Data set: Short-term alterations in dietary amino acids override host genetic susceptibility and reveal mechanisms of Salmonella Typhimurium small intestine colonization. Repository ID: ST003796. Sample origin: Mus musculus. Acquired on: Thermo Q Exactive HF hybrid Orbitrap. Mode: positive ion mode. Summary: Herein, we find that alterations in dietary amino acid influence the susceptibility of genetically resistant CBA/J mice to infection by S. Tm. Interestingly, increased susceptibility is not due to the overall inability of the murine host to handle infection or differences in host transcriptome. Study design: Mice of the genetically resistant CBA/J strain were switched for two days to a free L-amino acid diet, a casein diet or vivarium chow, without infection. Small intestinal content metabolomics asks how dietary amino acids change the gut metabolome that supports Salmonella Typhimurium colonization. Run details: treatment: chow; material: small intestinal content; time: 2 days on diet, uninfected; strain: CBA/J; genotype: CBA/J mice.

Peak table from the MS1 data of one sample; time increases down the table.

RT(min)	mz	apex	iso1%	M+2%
3.88	114.066	8.8e5	-	-
3.88	166.072	5.0e5	-	-
3.88	533.272	4.1e5	-	-
3.88	298.114	1.5e6	14	-
3.88	130.098	9.4e5	-	-
3.88	364.223	6.8e5	27	-
3.88	228.069	4.9e5	-	-
3.89	316.223	6.7e5	22	-
3.89	265.155	8.1e5	-	-
3.90	148.133	2.2e6	-	-
3.90	336.137	1.0e6	-	-
3.90	512.345	4.1e5	-	-
3.90	516.318	6.7e5	-	-
3.91	447.092	5.3e5	31	-
3.91	74.096	1.7e6	-	-
3.92	533.293	4.6e5	-	-
3.92	514.283	7.6e5	37	-
3.93	782.959	5.1e5	61	-
3.95	231.170	2.7e6	-	-
3.96	533.295	5.8e5	-	-
3.96	577.334	4.3e5	-	-
3.96	561.357	1.6e6	31	8
3.96	782.458	5.9e5	-	-
3.97	74.096	1.7e6	-	-
3.98	575.355	2.6e6	-	-
3.98	160.133	1.2e6	9	-
3.98	619.410	4.7e5	36	-
3.98	76.076	1.8e6	-	-
3.99	533.350	1.1e6	32	-
4.02	76.076	3.5e6	-	-
4.03	74.096	1.8e6	-	-
4.03	563.336	6.0e5	39	-
4.03	544.293	5.8e5	-	-
4.04	546.309	8.4e5	-	-
4.04	213.102	4.7e5	-	-
4.05	721.506	4.3e5	-	-
4.06	293.113	8.6e5	16	-
4.07	76.076	2.8e6	-	-
4.08	148.133	1.4e6	-	-
4.09	797.468	2.5e6	45	13
4.09	513.299	8.1e5	31	-
4.10	502.283	7.9e5	-	-
4.11	140.071	1.0e6	-	-
4.11	565.155	2.5e6	29	-
4.11	497.276	4.4e5	-	-
4.11	459.329	4.3e5	21	-
4.14	496.273	1.4e6	-	-
4.14	140.071	3.3e6	-	-
4.14	372.176	5.0e5	-	-
4.16	74.096	3.1e6	-	-
4.16	286.140	1.0e6	-	-
4.17	304.175	2.1e6	16	-
4.17	478.262	8.4e5	-	-
4.17	362.192	7.6e5	-	-
4.19	532.313	1.3e6	-	-
4.19	383.192	6.8e5	19	-
4.19	509.289	4.1e5	-	-
4.19	578.280	8.5e5	-	-
4.20	84.081	6.0e5	-	-
4.20	416.316	8.1e5	28	6
4.20	213.123	5.4e5	-	-
4.21	549.320	3.2e6	28	-
4.21	270.192	2.9e6	12	-
4.21	514.283	1.7e6	26	-
4.21	413.276	4.9e5	-	-
4.21	398.305	4.7e5	33	-
4.21	548.336	5.9e5	37	-
4.21	334.212	4.3e5	-	-
4.22	263.142	8.0e5	-	-
4.23	467.250	1.6e6	24	4
4.24	359.135	6.4e5	-	-
4.25	316.223	7.5e5	20	-
4.26	230.102	1.6e6	-	-
4.26	114.066	1.3e6	-	-
4.26	228.098	9.8e5	-	-
4.26	132.113	4.4e5	-	-
4.26	507.273	4.5e5	26	-
4.27	295.165	1.5e6	-	-
4.27	668.400	7.1e5	40	-
4.27	556.348	4.6e5	32	-
4.27	265.155	3.7e6	16	-
4.27	154.072	6.7e5	-	-
4.28	74.096	3.2e6	-	-
4.28	90.092	9.2e5	-	-
4.28	656.182	6.4e5	-	-
4.29	533.272	2.0e6	27	-
4.29	626.171	5.7e5	27	-
4.30	254.139	1.0e6	-	-
4.31	328.223	1.1e6	-	-
4.31	475.087	5.0e5	-	-
4.33	447.092	1.6e6	22	4
4.33	526.314	8.7e5	-	-
4.33	271.060	5.0e5	-	-
4.34	431.286	6.9e5	23	-
4.35	273.076	2.4e6	11	-
4.35	291.070	6.6e5	-	-
4.35	208.064	5.3e5	9	-
4.35	541.157	5.2e5	24	-
4.35	269.088	2.5e6	-	-
4.35	547.304	4.4e5	-	-
4.36	295.058	6.5e5	-	-
4.37	319.176	4.5e5	19	-
4.37	161.137	1.8e6	5	-
4.37	127.123	1.0e6	8	-
4.37	211.069	4.3e5	-	-
4.41	132.102	7.9e5	8	-
4.42	336.192	5.8e5	-	-
4.43	614.366	6.5e5	-	-
4.43	192.088	1.3e6	-	-
4.43	498.329	4.5e5	-	-
4.44	152.057	1.6e6	-	-
4.44	302.207	1.4e6	17	-
4.44	332.181	1.2e6	-	-
4.45	192.088	1.5e6	-	-
4.45	173.140	1.4e6	-	-
4.46	138.055	2.3e6	-	-
4.46	332.218	4.5e5	19	-
4.47	256.064	8.5e5	-	-
4.47	360.191	5.6e5	-	-
4.47	404.149	4.5e5	19	-
4.50	568.291	1.1e6	31	-
4.50	528.299	2.7e6	30	-
4.50	510.288	1.0e6	-	-
4.51	314.092	1.3e6	-	-
4.51	302.150	1.1e6	-	-
4.51	492.278	7.9e5	40	-
4.51	150.078	6.8e5	-	-
4.51	192.088	1.8e6	-	-
4.52	285.075	1.2e6	19	-
4.52	271.129	6.1e5	-	-
4.52	465.234	4.3e5	23	-
4.52	385.160	1.1e6	17	9
4.53	116.082	1.8e6	4	-
4.53	120.102	1.0e6	-	-
4.53	268.104	1.8e6	14	-
4.53	188.092	8.0e5	-	-
4.54	700.887	1.5e6	-	-
4.54	183.069	5.3e5	-	-
4.54	362.217	1.5e6	18	-
4.55	475.135	8.7e5	23	-
4.55	701.389	6.9e5	42	-
4.55	400.181	5.9e5	16	-
4.55	107.772	5.2e5	-	-
4.55	383.155	4.1e5	-	-
4.56	533.298	7.1e5	-	-
4.56	180.066	6.7e5	-	-
4.56	172.097	5.4e5	-	-
4.56	711.070	6.6e5	16	-
4.56	249.127	4.5e5	-	-
4.57	700.386	1.9e6	-	-
4.57	713.067	7.7e5	12	81
4.57	535.145	4.3e5	-	-
4.58	532.294	2.6e6	-	-
4.58	375.187	5.5e5	-	-
4.58	102.128	5.1e5	-	-
4.59	74.096	3.5e6	-	-
4.60	514.283	5.8e5	-	-
4.60	479.191	4.4e5	29	-
4.60	597.287	1.3e6	29	9
4.60	242.186	8.0e5	-	-
4.60	177.055	6.3e5	13	-
4.60	217.097	4.9e5	15	-
4.61	549.320	3.4e6	29	5
4.61	242.113	7.8e5	-	-
4.61	349.150	1.2e6	17	-
4.61	602.353	4.5e5	-	-
4.61	614.171	4.3e5	32	-
4.62	476.155	6.8e5	24	-
4.62	360.201	4.1e5	-	-
4.62	206.093	6.4e5	-	-
4.62	230.114	5.3e5	-	-
4.63	448.124	6.3e5	26	-
4.63	303.064	1.0e6	13	-
4.63	485.119	6.0e5	28	-
4.66	154.098	6.8e5	9	-
4.66	467.250	5.5e5	-	-
4.66	212.103	1.7e6	11	5
4.67	670.379	1.2e6	36	-
4.67	202.107	9.5e5	9	-
4.68	160.097	6.3e5	-	-
4.68	193.109	5.9e5	-	-
4.68	263.139	1.5e6	-	-
4.68	207.065	4.2e5	13	-
4.69	146.092	1.4e6	-	-
4.71	304.177	6.8e5	-	-
4.71	126.091	4.9e5	-	-
4.72	494.812	4.9e5	-	-
4.72	576.331	8.6e5	-	-
4.72	143.118	5.3e5	-	-
4.72	664.400	5.4e5	-	-
4.74	215.103	1.4e6	10	-
4.74	233.113	1.0e6	10	-
4.74	332.218	1.8e6	16	-
4.74	255.095	7.0e5	10	-
4.74	120.065	5.0e5	-	-
4.74	767.457	4.5e5	-	-
4.76	441.373	1.2e6	29	7
4.76	423.362	7.8e5	33	-
4.76	330.166	6.5e5	-	-
4.76	237.135	6.2e5	-	-
